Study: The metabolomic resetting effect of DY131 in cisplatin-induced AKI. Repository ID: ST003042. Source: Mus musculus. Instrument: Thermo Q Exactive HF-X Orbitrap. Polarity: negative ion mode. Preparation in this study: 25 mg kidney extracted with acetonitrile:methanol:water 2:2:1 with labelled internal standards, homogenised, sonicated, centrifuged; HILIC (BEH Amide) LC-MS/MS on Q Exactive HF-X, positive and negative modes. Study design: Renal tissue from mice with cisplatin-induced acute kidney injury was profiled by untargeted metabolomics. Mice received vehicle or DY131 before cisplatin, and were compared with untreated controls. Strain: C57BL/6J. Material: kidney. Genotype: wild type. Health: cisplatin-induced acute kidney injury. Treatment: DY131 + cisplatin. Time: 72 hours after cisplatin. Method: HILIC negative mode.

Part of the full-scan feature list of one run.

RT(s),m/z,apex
491,268.982,2.5e4
491,226.011,1.9e4
491,158.992,1.0e5
491,577.009,6.3e4
492,98.955,1.1e5
492,350.951,5.8e4
492,270.986,5.4e4
492,212.980,2.4e4
492,266.958,2.0e4
493,218.946,1.1e5
493,441.032,7.5e4
493,423.022,3.2e4
493,402.995,3.0e4
493,199.133,1.4e4
494,368.059,7.8e4
494,258.001,5.1e4
494,439.017,2.4e4
495,398.052,6.6e4
495,380.015,3.7e4
496,154.061,6.3e4
496,274.140,3.6e4
497,280.035,2.0e5
497,400.028,1.1e5
497,475.059,5.2e4
497,418.040,3.4e4
497,396.994,3.3e4
497,378.012,2.8e4
497,323.077,2.8e4
498,122.984,9.7e4
498,159.065,2.8e4
498,561.077,2.0e4
499,317.182,3.5e4
499,303.232,2.1e4
500,259.022,2.8e5
500,336.062,5.9e4
500,189.003,5.7e4
501,250.145,2.3e4
502,217.943,1.0e5
503,376.030,8.4e4
503,460.050,6.1e4
